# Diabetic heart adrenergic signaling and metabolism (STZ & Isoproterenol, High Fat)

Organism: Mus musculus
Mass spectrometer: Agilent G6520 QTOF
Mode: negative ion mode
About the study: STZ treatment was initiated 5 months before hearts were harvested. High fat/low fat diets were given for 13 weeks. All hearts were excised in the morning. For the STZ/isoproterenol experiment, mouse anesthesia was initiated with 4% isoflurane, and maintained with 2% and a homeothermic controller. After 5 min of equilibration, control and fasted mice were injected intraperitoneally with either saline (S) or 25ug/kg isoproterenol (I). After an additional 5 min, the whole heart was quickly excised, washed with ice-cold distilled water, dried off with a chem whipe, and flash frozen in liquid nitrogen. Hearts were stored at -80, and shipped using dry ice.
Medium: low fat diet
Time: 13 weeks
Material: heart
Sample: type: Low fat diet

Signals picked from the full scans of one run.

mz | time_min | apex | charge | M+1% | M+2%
416.742 | 12.67 | 1.5e3 | - | - | -
138.932 | 12.68 | 4.3e3 | - | - | -
294.807 | 12.68 | 3.9e3 | - | - | -
350.770 | 12.68 | 1.9e3 | - | - | -
448.695 | 12.68 | 8.6e2 | - | - | -
296.804 | 12.70 | 2.0e3 | - | - | -
116.956 | 12.70 | 1.7e3 | - | - | -
188.893 | 12.70 | 1.6e3 | - | - | -
260.866 | 12.70 | 1.4e3 | - | - | -
398.773 | 12.70 | 8.8e2 | - | - | -
132.930 | 12.72 | 3.0e3 | - | - | -
196.913 | 12.72 | 1.3e3 | - | - | -
111.011 | 12.72 | 1.1e3 | - | - | -
248.961 | 12.72 | 1.0e3 | - | - | -
282.238 | 12.72 | 1.0e3 | - | - | -
287.038 | 12.72 | 9.8e2 | - | - | -
496.689 | 12.72 | 8.5e2 | - | - | -
131.074 | 12.72 | 8.2e2 | - | - | -
352.767 | 12.73 | 1.9e3 | - | - | -
212.863 | 12.73 | 1.4e3 | - | - | -
304.763 | 12.73 | 1.2e3 | - | - | -
114.972 | 12.75 | 1.8e3 | - | - | -
424.701 | 12.75 | 8.2e2 | - | - | -
368.739 | 12.77 | 1.9e3 | - | - | -
529.269 | 12.77 | 1.1e3 | - | - | -
336.798 | 12.77 | 9.8e2 | - | - | -
863.439 | 12.77 | 8.1e2 | - | - | -
443.112 | 12.78 | 1.7e3 | - | - | -
94.974 | 12.78 | 9.3e2 | - | - | -
140.929 | 12.78 | 8.0e2 | - | - | -
432.716 | 12.80 | 1.8e3 | - | - | -
228.836 | 12.80 | 1.8e3 | - | - | -
253.205 | 12.80 | 1.0e3 | - | - | -
191.056 | 12.80 | 9.3e2 | - | - | -
292.813 | 12.82 | 3.1e3 | - | - | -
188.894 | 12.82 | 1.6e3 | - | - | -
426.698 | 12.82 | 8.9e2 | - | - | -
888.493 | 12.82 | 8.0e2 | - | - | -
308.084 | 12.83 | 1.9e3 | - | - | -
862.437 | 12.83 | 1.4e3 | - | - | -
506.648 | 12.85 | 9.8e2 | - | - | -
156.981 | 12.87 | 3.5e3 | - | - | -
887.523 | 12.87 | 2.2e3 | - | - | -
386.709 | 12.87 | 8.4e2 | - | - | -
441.114 | 12.88 | 3.4e3 | - | - | -
232.828 | 12.88 | 8.9e2 | - | - | -
354.761 | 12.88 | 8.5e2 | - | - | -
276.840 | 12.90 | 3.1e3 | - | - | -
358.783 | 12.90 | 2.6e3 | - | - | -
156.905 | 12.90 | 1.3e3 | - | - | -
180.942 | 12.90 | 1.1e3 | - | - | -
489.254 | 12.92 | 1.0e3 | - | - | -
302.766 | 12.92 | 9.3e2 | - | - | -
487.260 | 12.93 | 1.5e3 | - | - | -
306.759 | 12.93 | 8.1e2 | - | - | -
310.780 | 12.95 | 3.4e3 | - | - | -
374.757 | 12.95 | 1.9e3 | - | - | -
290.074 | 12.95 | 1.8e3 | 1 | 28 | -
442.117 | 12.95 | 1.3e3 | - | - | -
270.835 | 12.95 | 1.3e3 | - | - | -
219.022 | 12.95 | 1.1e3 | - | - | -
252.877 | 12.95 | 8.4e2 | - | - | -
470.232 | 12.95 | 8.2e2 | - | - | -
337.061 | 12.97 | 1.5e3 | - | - | -
196.913 | 12.97 | 1.4e3 | - | - | -
334.808 | 12.97 | 1.1e3 | - | - | -
496.695 | 12.97 | 8.5e2 | - | - | -
222.874 | 12.98 | 1.9e3 | - | - | -
501.247 | 12.98 | 9.0e2 | - | - | -
174.048 | 12.98 | 8.1e2 | - | - | -
134.930 | 12.98 | 8.0e2 | - | - | -
416.747 | 13.00 | 1.3e3 | - | - | -
172.993 | 13.00 | 8.7e2 | - | - | -
490.680 | 13.00 | 8.3e2 | - | - | -
238.848 | 13.02 | 3.5e3 | - | - | -
312.778 | 13.02 | 2.1e3 | - | - | -
448.694 | 13.02 | 8.8e2 | - | - | -
195.040 | 13.03 | 3.7e3 | - | - | -
260.869 | 13.03 | 1.1e3 | - | - | -
360.780 | 13.03 | 9.4e2 | - | - | -
1009.976 | 13.03 | 8.9e2 | - | - | -
489.249 | 13.05 | 9.6e2 | - | - | -
376.765 | 13.05 | 8.2e2 | - | - | -
230.833 | 13.07 | 1.6e3 | - | - | -
286.795 | 13.07 | 1.1e3 | - | - | -
327.215 | 13.07 | 8.7e2 | - | - | -
370.736 | 13.08 | 1.5e3 | - | - | -
249.015 | 13.08 | 1.1e3 | - | - | -
426.701 | 13.08 | 9.6e2 | - | - | -
503.259 | 13.08 | 9.5e2 | - | - | -
256.223 | 13.10 | 1.2e3 | - | - | -
384.712 | 13.10 | 9.4e2 | - | - | -
515.261 | 13.10 | 8.5e2 | - | - | -
72.964 | 13.12 | 1.6e3 | - | - | -
232.829 | 13.12 | 8.2e2 | - | - | -
414.746 | 13.13 | 1.1e3 | - | - | -
408.740 | 13.13 | 8.9e2 | - | - | -
60.989 | 13.15 | 2.1e3 | - | - | -
156.903 | 13.15 | 1.8e3 | - | - | -
405.140 | 13.15 | 1.4e3 | - | - | -
